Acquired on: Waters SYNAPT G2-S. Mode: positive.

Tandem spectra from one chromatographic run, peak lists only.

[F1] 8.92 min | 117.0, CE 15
107.8 (535)
90.8 (372)
86.9 (999)
81.3 (837)
75.0 (442)
63.8 (601)
61.2 (358)

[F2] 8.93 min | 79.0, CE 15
79.3 (140)
73.1 (140)
72.3 (177)
68.2 (336)
65.3 (551)
62.6 (229)
62.2 (308)
60.8 (261)
58.9 (336)
58.4 (999)
56.2 (260)
52.6 (140)
50.2 (392)

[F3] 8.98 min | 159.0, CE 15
159.0 (718)
149.6 (633)
141.0 (647)
138.1 (422)
131.0 (549)
123.7 (506)
117.9 (661)
113.0 (661)
110.7 (577)
103.4 (760)
101.0 (999)
72.5 (774)
65.9 (563)
61.7 (689)

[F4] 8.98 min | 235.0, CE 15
206.6 (90)
201.0 (380)
191.0 (196)
156.9 (111)
138.9 (999)
136.9 (81)
123.1 (265)
123.0 (107)
122.6 (196)
120.9 (320)
111.0 (312)
77.3 (98)
72.2 (102)
70.1 (81)

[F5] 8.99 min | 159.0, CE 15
159.0 (987)
143.0 (250)
141.0 (583)
133.1 (248)
132.0 (523)
131.0 (999)
119.0 (380)
117.0 (712)
103.0 (297)
85.0 (266)
85.0 (352)
79.0 (738)
79.0 (332)
75.1 (464)

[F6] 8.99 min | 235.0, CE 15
235.0 (549)
195.0 (494)
183.0 (307)
171.1 (318)
165.0 (999)
163.0 (263)
156.9 (670)
139.0 (582)
138.9 (659)
111.0 (252)
108.0 (263)
83.0 (274)
79.0 (224)
68.0 (307)

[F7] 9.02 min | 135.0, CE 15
135.0 (544)
126.8 (999)
122.6 (557)
121.6 (303)
120.8 (329)
110.9 (341)
105.0 (582)
93.6 (299)
88.8 (354)
87.0 (390)
76.4 (430)
63.6 (376)
58.5 (392)
57.6 (354)

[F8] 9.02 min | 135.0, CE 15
129.9 (551)
110.6 (517)
107.0 (723)
105.0 (964)
79.0 (517)
65.0 (999)
54.3 (988)

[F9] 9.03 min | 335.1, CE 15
262.0 (210)
261.0 (333)
221.0 (183)
220.9 (160)
219.0 (568)
203.0 (231)
201.0 (329)
191.0 (264)
179.0 (158)
159.0 (155)
156.9 (224)
139.9 (180)
138.9 (999)
79.0 (167)

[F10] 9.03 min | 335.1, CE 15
261.0 (486)
253.2 (206)
220.9 (162)
219.0 (404)
203.0 (145)
201.0 (205)
195.0 (178)
191.0 (164)
163.0 (231)
159.0 (206)
156.9 (646)
139.9 (168)
138.9 (999)
122.9 (305)

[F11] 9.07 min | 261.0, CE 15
233.6 (472)
206.8 (439)
184.2 (483)
171.9 (428)
163.3 (351)
158.9 (999)
153.7 (505)
141.0 (417)
128.6 (834)
84.6 (459)
80.0 (395)
79.0 (472)
76.5 (373)
53.9 (560)

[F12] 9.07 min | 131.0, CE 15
118.7 (999)
115.7 (420)
105.0 (699)
93.0 (679)
87.1 (340)
82.4 (500)
79.0 (579)
76.3 (739)

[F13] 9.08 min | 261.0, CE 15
255.1 (372)
227.1 (372)
204.1 (438)
191.0 (999)
147.0 (610)
141.5 (356)
138.9 (542)
122.9 (796)
119.9 (339)
90.1 (372)
79.0 (356)
76.6 (322)
66.9 (474)
51.3 (356)

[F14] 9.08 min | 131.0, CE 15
127.8 (694)
123.6 (721)
118.4 (462)
69.5 (583)
63.0 (999)

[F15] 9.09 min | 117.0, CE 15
112.6 (414)
111.5 (361)
109.3 (393)
102.0 (361)
102.0 (999)
98.8 (276)
92.1 (266)
91.8 (574)
72.7 (328)
65.7 (234)
63.0 (372)
62.6 (351)
60.4 (276)
52.7 (379)

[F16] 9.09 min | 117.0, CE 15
68.9 (299)
63.4 (381)
54.4 (999)
52.3 (398)

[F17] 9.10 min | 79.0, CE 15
76.1 (509)
72.8 (274)
71.7 (646)
67.6 (685)
65.8 (372)
64.2 (313)
60.7 (999)
60.1 (372)
58.5 (646)

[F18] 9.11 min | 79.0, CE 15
74.1 (782)
61.8 (782)
56.5 (999)

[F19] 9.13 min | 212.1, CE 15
209.4 (304)
197.2 (320)
194.7 (632)
172.3 (413)
139.0 (336)
128.4 (976)
126.1 (999)
104.1 (289)
100.3 (265)
86.4 (328)
84.6 (320)
83.3 (429)
80.5 (359)
79.0 (460)

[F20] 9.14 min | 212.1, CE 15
209.0 (274)
206.3 (306)
204.7 (319)
160.0 (564)
158.0 (483)
157.8 (306)
154.9 (354)
138.8 (306)
135.0 (677)
132.8 (371)
119.5 (999)
115.5 (757)
111.1 (419)
52.8 (677)

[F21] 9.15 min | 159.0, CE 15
141.0 (208)
131.0 (999)
130.0 (213)
129.5 (237)
129.0 (198)
111.2 (228)
98.8 (321)
98.4 (197)
95.3 (302)
93.6 (198)
93.5 (223)
79.0 (376)
78.0 (237)
60.3 (242)

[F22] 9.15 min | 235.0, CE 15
235.0 (327)
219.0 (200)
201.0 (139)
195.1 (236)
179.7 (169)
166.9 (345)
166.0 (339)
156.9 (999)
139.9 (599)
138.9 (932)
125.4 (236)
120.9 (170)
104.9 (472)
64.4 (133)

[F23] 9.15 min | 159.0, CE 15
159.0 (668)
142.0 (268)
131.0 (823)
127.0 (376)
123.0 (313)
118.0 (249)
117.0 (999)
117.0 (262)
104.0 (260)
93.2 (250)
92.9 (286)
87.0 (490)
79.0 (304)
61.0 (233)

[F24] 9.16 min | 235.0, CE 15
235.0 (788)
195.0 (549)
177.0 (366)
166.2 (324)
164.9 (591)
156.9 (999)
141.0 (718)
138.9 (661)
138.9 (464)
137.1 (535)
122.0 (830)
110.6 (450)
82.1 (380)
60.4 (535)

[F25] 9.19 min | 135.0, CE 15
135.0 (426)
133.5 (441)
127.4 (558)
126.7 (441)
126.6 (351)
124.9 (955)
118.1 (382)
117.4 (353)
102.7 (367)
91.0 (424)
87.3 (749)
72.2 (867)
67.9 (999)
56.9 (345)

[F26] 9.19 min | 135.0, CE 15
105.8 (999)

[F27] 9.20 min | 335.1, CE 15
264.9 (156)
261.1 (321)
219.0 (304)
204.9 (137)
202.4 (146)
191.0 (297)
177.0 (185)
165.0 (403)
163.0 (315)
160.2 (150)
157.0 (268)
143.2 (146)
141.0 (135)
138.9 (999)

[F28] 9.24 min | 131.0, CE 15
115.3 (607)
106.9 (696)
105.0 (694)
99.9 (749)
99.7 (821)
87.0 (660)
80.4 (999)
79.4 (607)
77.1 (642)
75.0 (604)
74.9 (607)
62.3 (999)
61.8 (571)
55.2 (928)

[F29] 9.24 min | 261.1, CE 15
231.3 (709)
223.0 (405)
220.8 (333)
203.0 (348)
203.0 (565)
176.1 (405)
171.2 (449)
167.0 (463)
161.0 (333)
150.0 (565)
138.9 (999)
132.1 (319)
94.9 (362)
64.4 (434)

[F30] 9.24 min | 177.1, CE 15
160.0 (282)
159.0 (999)
137.4 (141)
135.0 (162)
129.0 (141)
119.0 (209)
117.0 (630)
115.0 (167)
113.0 (193)
107.0 (167)
92.4 (193)
79.0 (131)
67.1 (136)
63.0 (204)
